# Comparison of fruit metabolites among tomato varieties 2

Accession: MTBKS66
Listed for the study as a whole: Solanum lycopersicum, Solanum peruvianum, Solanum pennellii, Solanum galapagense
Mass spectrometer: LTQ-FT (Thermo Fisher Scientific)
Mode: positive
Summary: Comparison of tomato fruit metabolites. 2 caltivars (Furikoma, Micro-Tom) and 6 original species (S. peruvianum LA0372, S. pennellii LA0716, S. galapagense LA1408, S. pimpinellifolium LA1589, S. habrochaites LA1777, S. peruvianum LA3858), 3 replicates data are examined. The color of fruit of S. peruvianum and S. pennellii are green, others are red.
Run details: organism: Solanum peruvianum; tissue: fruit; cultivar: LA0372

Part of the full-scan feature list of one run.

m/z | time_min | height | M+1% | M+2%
539.621 | 53.33 | 1.0e4 | - | -
811.401 | 53.33 | 7.7e3 | - | -
1139.657 | 53.36 | 6.6e4 | - | -
810.380 | 53.36 | 8.4e3 | - | -
1123.641 | 53.39 | 3.2e4 | 75 | -
1139.614 | 53.39 | 8.9e3 | - | -
1118.676 | 53.39 | 8.6e3 | - | -
794.561 | 53.39 | 8.5e3 | - | -
540.939 | 53.39 | 7.3e3 | - | -
795.584 | 53.45 | 3.3e4 | 27 | -
1385.831 | 53.45 | 6.0e3 | - | -
615.499 | 53.49 | 2.1e4 | 52 | -
610.300 | 53.49 | 1.0e4 | - | -
415.449 | 53.49 | 9.1e3 | - | -
800.539 | 53.49 | 7.4e3 | - | -
1123.716 | 53.52 | 1.0e4 | - | -
382.029 | 53.55 | 1.1e4 | - | -
815.509 | 53.55 | 9.9e3 | - | -
308.001 | 53.58 | 2.6e4 | - | -
777.554 | 53.58 | 1.9e4 | - | -
1495.773 | 53.58 | 1.0e4 | - | -
269.813 | 53.58 | 9.8e3 | - | -
643.590 | 53.58 | 6.8e3 | - | -
609.291 | 53.61 | 2.6e4 | - | -
799.536 | 53.61 | 1.6e4 | - | -
1101.661 | 53.61 | 3.7e3 | - | -
1118.683 | 53.67 | 7.0e3 | - | -
309.998 | 53.70 | 2.0e4 | - | -
1142.663 | 53.70 | 8.8e3 | - | -
377.048 | 53.73 | 4.1e3 | - | -
553.263 | 53.77 | 1.8e4 | - | -
282.279 | 53.80 | 3.5e4 | - | -
382.030 | 53.80 | 1.2e4 | - | -
795.567 | 53.80 | 3.9e3 | - | -
380.042 | 53.83 | 7.7e3 | - | -
810.937 | 53.88 | 6.1e3 | - | -
415.198 | 53.92 | 9.1e3 | - | -
584.476 | 53.92 | 8.8e3 | - | -
541.275 | 53.95 | 5.8e3 | - | -
309.998 | 53.98 | 2.4e4 | - | -
1125.648 | 53.98 | 9.6e3 | - | -
810.884 | 53.98 | 9.2e3 | - | -
249.206 | 54.01 | 9.1e3 | - | -
1103.707 | 54.01 | 7.0e3 | - | -
208.040 | 54.01 | 6.5e3 | - | -
237.187 | 54.01 | 6.3e3 | - | -
610.214 | 54.01 | 5.3e3 | - | -
235.175 | 54.01 | 4.7e3 | - | -
818.414 | 54.04 | 1.1e4 | 97 | -
381.036 | 54.10 | 2.5e4 | - | -
490.391 | 54.10 | 1.9e4 | - | -
540.447 | 54.10 | 9.9e3 | - | -
504.406 | 54.13 | 1.2e4 | - | -
553.597 | 54.13 | 1.0e4 | - | -
609.307 | 54.13 | 7.9e3 | - | -
308.001 | 54.16 | 2.4e4 | - | -
235.185 | 54.16 | 6.2e3 | - | -
378.020 | 54.19 | 5.8e3 | - | -
236.178 | 54.22 | 5.7e3 | - | -
539.616 | 54.25 | 8.7e3 | - | -
359.746 | 54.25 | 7.1e3 | - | -
1101.660 | 54.25 | 4.6e3 | - | -
381.036 | 54.28 | 2.1e4 | - | -
308.001 | 54.31 | 2.3e4 | - | -
496.422 | 54.31 | 8.5e3 | - | -
810.381 | 54.31 | 7.2e3 | - | -
249.206 | 54.31 | 6.8e3 | - | -
609.010 | 54.31 | 3.2e3 | - | -
1141.662 | 54.34 | 1.8e4 | - | -
379.030 | 54.34 | 4.9e3 | - | -
309.998 | 54.37 | 2.3e4 | - | -
397.265 | 54.47 | 1.2e4 | - | -
610.297 | 54.47 | 6.9e3 | - | -
540.937 | 54.47 | 5.8e3 | - | -
609.241 | 54.47 | 5.5e3 | - | -
541.283 | 54.50 | 9.4e3 | - | -
736.537 | 54.53 | 1.3e4 | - | -
378.045 | 54.53 | 8.5e3 | - | -
282.279 | 54.57 | 1.0e4 | - | -
1322.832 | 54.60 | 1.5e4 | - | -
734.029 | 54.60 | 1.5e4 | - | -
1168.195 | 54.60 | 1.2e4 | - | -
1089.585 | 54.63 | 8.8e3 | - | -
397.267 | 54.66 | 2.5e4 | 54 | -
714.566 | 54.66 | 2.0e4 | 51 | -
1495.775 | 54.66 | 8.6e3 | - | -
745.595 | 54.66 | 7.3e3 | - | -
714.536 | 54.70 | 5.6e4 | 48 | 12
1428.097 | 54.70 | 2.3e4 | 92 | -
1167.693 | 54.70 | 1.8e4 | - | -
1132.742 | 54.70 | 1.4e4 | - | -
1140.619 | 54.70 | 7.6e3 | - | -
1323.836 | 54.73 | 1.2e4 | - | -
733.527 | 54.76 | 1.8e4 | - | -
801.622 | 54.76 | 9.0e3 | - | -
714.577 | 54.79 | 1.1e4 | - | -
752.509 | 54.86 | 8.8e3 | - | -
1167.192 | 54.92 | 1.4e4 | - | -
782.570 | 54.92 | 8.5e3 | - | -
266.233 | 54.96 | 8.9e3 | - | -
470.358 | 54.99 | 1.0e4 | - | -
415.450 | 55.05 | 4.1e4 | - | -
236.182 | 55.05 | 1.4e4 | - | -
376.024 | 55.05 | 1.3e4 | - | -
235.174 | 55.05 | 4.9e3 | - | -
553.263 | 55.08 | 6.4e4 | 55 | -
553.597 | 55.08 | 4.3e4 | - | -
380.029 | 55.08 | 4.2e4 | - | -
540.604 | 55.08 | 3.8e4 | 106 | -
545.946 | 55.08 | 2.7e4 | - | -
1114.558 | 55.08 | 2.5e4 | 102 | -
570.327 | 55.08 | 2.4e4 | - | -
1080.892 | 55.08 | 1.9e4 | - | -
553.253 | 55.08 | 1.3e4 | - | -
609.241 | 55.08 | 1.2e4 | - | -
611.278 | 55.08 | 1.1e4 | - | -
1080.226 | 55.08 | 1.1e4 | - | -
810.346 | 55.08 | 8.1e3 | - | -
311.995 | 55.10 | 6.3e4 | - | -
394.309 | 55.10 | 9.5e3 | - | -
1081.225 | 55.15 | 1.1e4 | - | -
1361.766 | 55.18 | 1.3e4 | - | -
265.954 | 55.23 | 2.8e4 | - | -
1218.566 | 55.23 | 1.9e4 | 57 | -
236.184 | 55.28 | 4.9e4 | - | -
1124.643 | 55.28 | 4.9e3 | - | -
309.004 | 55.30 | 6.7e4 | - | -
313.992 | 55.30 | 1.8e4 | - | -
307.989 | 55.30 | 4.8e3 | - | -
821.405 | 55.33 | 8.5e3 | - | -
830.393 | 55.38 | 9.7e3 | - | -
265.954 | 55.41 | 5.7e4 | - | -
818.415 | 55.41 | 4.3e4 | - | -
811.401 | 55.41 | 3.5e4 | - | -
534.939 | 55.41 | 1.0e4 | - | -
611.276 | 55.41 | 9.2e3 | - | -
641.272 | 55.41 | 8.9e3 | - | -
309.987 | 55.41 | 5.1e3 | - | -
153.999 | 55.41 | 4.8e3 | - | -
309.004 | 55.43 | 6.0e4 | - | -
376.039 | 55.46 | 5.5e4 | - | -
810.936 | 55.46 | 2.3e4 | - | -
1118.728 | 55.46 | 1.3e4 | - | -
834.915 | 55.46 | 1.1e4 | - | -
540.938 | 55.46 | 8.8e3 | - | -
309.006 | 55.48 | 4.3e4 | - | -
267.951 | 55.51 | 5.0e4 | - | -
1101.701 | 55.56 | 6.7e4 | 59 | -
269.948 | 55.56 | 2.0e4 | - | -
378.036 | 55.58 | 6.1e4 | - | -
1114.569 | 55.58 | 1.0e4 | - | -
607.270 | 55.58 | 8.2e3 | - | -
236.184 | 55.61 | 3.6e4 | - | -
553.600 | 55.66 | 2.4e4 | - | -
313.992 | 55.69 | 1.6e4 | - | -
612.291 | 55.71 | 6.4e3 | - | -
811.886 | 55.74 | 4.5e3 | - | -
610.299 | 55.76 | 1.3e4 | - | -
379.039 | 55.76 | 1.1e4 | - | -
553.934 | 55.76 | 1.1e4 | - | -
394.316 | 55.76 | 9.7e3 | - | -
269.948 | 55.79 | 2.2e4 | - | -
821.408 | 55.79 | 1.1e4 | - | -
1361.771 | 55.79 | 1.0e4 | - | -
610.311 | 55.79 | 8.7e3 | - | -
625.280 | 55.79 | 8.5e3 | - | -
553.587 | 55.79 | 6.5e3 | - | -
394.306 | 55.81 | 6.5e3 | - | -
570.316 | 55.81 | 3.9e3 | - | -
377.042 | 55.84 | 8.6e3 | - | -
818.394 | 55.84 | 7.0e3 | - | -
312.000 | 55.94 | 6.6e3 | - | -
378.036 | 55.96 | 5.2e4 | - | -
376.034 | 55.99 | 7.8e3 | - | -
307.991 | 55.99 | 3.8e3 | - | -
236.184 | 56.01 | 3.4e4 | - | -
310.995 | 56.01 | 5.6e3 | - | -
1123.640 | 56.01 | 5.3e3 | - | -
380.033 | 56.04 | 1.7e4 | - | -
1114.518 | 56.04 | 3.9e3 | - | -
810.936 | 56.07 | 2.3e4 | - | -
309.986 | 56.07 | 5.2e3 | - | -
812.925 | 56.09 | 6.2e3 | - | -
811.033 | 56.09 | 3.5e3 | - | -
310.002 | 56.14 | 2.3e4 | - | -
610.244 | 56.19 | 5.2e3 | - | -
267.952 | 56.27 | 4.1e4 | - | -
1119.737 | 56.30 | 1.1e4 | - | -
236.184 | 56.32 | 3.3e4 | - | -
810.847 | 56.32 | 4.3e3 | - | -
612.291 | 56.35 | 8.9e3 | - | -
1360.764 | 56.35 | 7.6e3 | - | -
154.998 | 56.35 | 5.6e3 | - | -
312.002 | 56.35 | 4.6e3 | - | -
811.385 | 56.37 | 1.4e4 | - | -
571.329 | 56.37 | 8.6e3 | - | -
811.452 | 56.37 | 5.0e3 | - | -
811.882 | 56.37 | 4.5e3 | - | -
553.932 | 56.42 | 1.4e4 | - | -
376.034 | 56.42 | 7.0e3 | - | -
818.392 | 56.45 | 5.2e3 | - | -
821.909 | 56.45 | 5.2e3 | - | -
811.437 | 56.55 | 1.4e4 | - | -
377.042 | 56.55 | 9.0e3 | - | -
821.409 | 56.55 | 7.7e3 | - | -
415.449 | 56.58 | 1.5e4 | - | -
1115.563 | 56.58 | 1.4e4 | - | -
547.937 | 56.58 | 9.2e3 | - | -
1125.693 | 56.68 | 8.3e3 | - | -
266.957 | 56.68 | 6.6e3 | - | -
1124.647 | 56.68 | 5.1e3 | - | -
153.999 | 56.68 | 3.8e3 | - | -
376.039 | 56.86 | 5.7e4 | - | -
553.262 | 56.86 | 3.8e4 | - | -
309.005 | 56.91 | 6.4e4 | - | -
818.416 | 56.91 | 6.3e4 | - | -
540.948 | 56.91 | 4.0e4 | - | -
829.893 | 56.91 | 2.1e4 | - | -
415.450 | 56.91 | 1.9e4 | - | -
570.327 | 56.93 | 3.1e4 | - | -
